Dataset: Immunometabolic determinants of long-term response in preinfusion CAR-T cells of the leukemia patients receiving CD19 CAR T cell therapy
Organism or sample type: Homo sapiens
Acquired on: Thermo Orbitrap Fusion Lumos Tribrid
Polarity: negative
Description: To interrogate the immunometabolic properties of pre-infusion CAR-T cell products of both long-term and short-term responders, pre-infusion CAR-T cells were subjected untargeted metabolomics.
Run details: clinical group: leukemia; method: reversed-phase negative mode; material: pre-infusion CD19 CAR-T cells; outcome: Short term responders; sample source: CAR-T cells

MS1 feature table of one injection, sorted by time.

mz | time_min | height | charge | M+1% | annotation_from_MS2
144.924 | 10.85 | 2.5e6 | - | - |
116.929 | 10.90 | 3.6e6 | - | - |
134.895 | 10.90 | 8.3e5 | - | - |
202.061 | 10.93 | 7.4e5 | - | - |
202.056 | 10.93 | 6.8e5 | - | - |
202.099 | 10.93 | 4.4e5 | - | - |
202.093 | 10.94 | 1.2e6 | - | - |
202.058 | 10.94 | 7.4e5 | - | - |
202.096 | 10.94 | 6.6e5 | - | - |
202.102 | 10.94 | 4.0e5 | - | - |
325.185 | 11.03 | 7.5e5 | - | - |
202.055 | 11.10 | 6.3e5 | - | - |
202.099 | 11.10 | 4.1e5 | - | - |
100.934 | 11.15 | 1.4e6 | - | - |
132.924 | 11.17 | 1.0e6 | - | - |
202.090 | 11.18 | 1.8e6 | - | - |
202.093 | 11.18 | 1.0e6 | - | - |
202.058 | 11.18 | 9.8e5 | - | - |
202.096 | 11.18 | 7.0e5 | - | - |
202.102 | 11.18 | 4.0e5 | - | - |
593.411 | 11.18 | 4.0e5 | 1 | 41 |
201.686 | 11.20 | 3.7e5 | - | - |
144.924 | 11.21 | 2.0e6 | - | - |
202.093 | 11.32 | 1.1e6 | - | - |
201.683 | 11.32 | 3.7e5 | - | - |
132.924 | 11.37 | 9.6e5 | - | - |
132.924 | 11.42 | 1.2e6 | - | - |
202.061 | 11.50 | 1.0e6 | - | - |
202.058 | 11.53 | 5.5e5 | - | - |
144.924 | 11.56 | 2.4e6 | - | - |
100.934 | 11.56 | 1.8e6 | - | - |
202.102 | 11.56 | 4.7e5 | - | - |
132.924 | 11.57 | 1.3e6 | - | - |
132.924 | 11.67 | 1.2e6 | - | - |
116.929 | 11.68 | 3.4e6 | - | - |
115.921 | 11.68 | 2.5e6 | - | - |
202.064 | 11.70 | 3.6e6 | - | - |
202.057 | 11.70 | 1.7e6 | - | - |
202.049 | 11.70 | 7.0e5 | - | - |
202.088 | 11.78 | 2.8e6 | - | - |
325.185 | 11.78 | 3.5e6 | - | - | C18H29O3S-
279.164 | 11.78 | 1.7e6 | - | - | C13H27O4S-
218.989 | 11.78 | 5.1e5 | - | - |
309.175 | 11.78 | 4.6e5 | - | - |
202.096 | 11.79 | 1.9e6 | - | - |
201.686 | 11.79 | 8.7e5 | - | - |
259.002 | 11.79 | 4.6e5 | - | - |
268.986 | 11.79 | 4.4e5 | - | - |
291.008 | 11.79 | 4.2e5 | - | - |
202.090 | 11.81 | 5.3e6 | - | - |
202.064 | 11.81 | 3.7e6 | - | - |
202.475 | 11.81 | 9.9e5 | 3 | 43 |
391.003 | 11.81 | 4.3e5 | - | - |
250.995 | 11.81 | 4.0e5 | - | - |
201.072 | 11.81 | 3.6e5 | - | - |
146.966 | 11.82 | 4.2e6 | - | - |
202.093 | 11.82 | 3.4e6 | - | - |
202.099 | 11.82 | 1.3e6 | - | - |
202.051 | 11.82 | 1.1e6 | - | - |
202.472 | 11.82 | 9.8e5 | - | - |
326.188 | 11.82 | 6.7e5 | - | - |
808.313 | 11.82 | 6.2e5 | - | - |
180.034 | 11.82 | 5.9e5 | - | - | C5H10NO4S-
308.999 | 11.82 | 5.8e5 | - | - |
401.006 | 11.82 | 4.8e5 | - | - |
276.993 | 11.82 | 4.7e5 | - | - |
341.005 | 11.82 | 4.5e5 | - | - |
423.009 | 11.82 | 4.4e5 | - | - |
369.000 | 11.82 | 4.3e5 | - | - |
357.000 | 11.82 | 4.3e5 | - | - |
418.997 | 11.82 | 4.2e5 | - | - |
451.003 | 11.82 | 4.2e5 | - | - |
192.990 | 11.82 | 4.2e5 | - | - |
373.012 | 11.82 | 3.8e5 | - | - |
455.016 | 11.82 | 3.7e5 | - | - |
265.148 | 11.83 | 5.9e6 | 1 | 12 |
202.061 | 11.83 | 2.7e6 | - | - |
226.995 | 11.83 | 6.5e5 | - | - | C5H2F7O2-
180.990 | 11.83 | 5.2e5 | - | - |
358.996 | 11.83 | 4.7e5 | - | - |
201.352 | 11.83 | 4.4e5 | - | - |
176.998 | 11.83 | 4.2e5 | - | - | C4H2F5O2-
350.126 | 11.83 | 3.7e5 | - | - |
201.683 | 11.84 | 1.1e6 | - | - |
130.993 | 11.84 | 9.2e5 | - | - |
112.986 | 11.85 | 7.2e6 | 1 | 3 | C2F3O2-
144.992 | 11.85 | 9.8e5 | - | - |
194.989 | 11.85 | 8.3e5 | - | - |
202.103 | 11.85 | 8.2e5 | - | - |
244.986 | 11.85 | 4.1e5 | - | - |
202.056 | 11.86 | 1.2e6 | - | - |
129.976 | 11.86 | 5.9e5 | - | - |
162.983 | 11.88 | 4.6e5 | - | - |
202.090 | 11.89 | 5.9e6 | - | - |
202.106 | 11.89 | 7.8e5 | - | - |
134.895 | 11.89 | 3.9e5 | - | - |
339.201 | 11.90 | 1.3e6 | 1 | 23 |
323.190 | 11.90 | 7.4e5 | 1 | 20 |
311.169 | 11.90 | 9.3e5 | 1 | 20 | C17H27O3S-
297.153 | 11.91 | 4.6e6 | 1 | 15 | C16H25O3S-
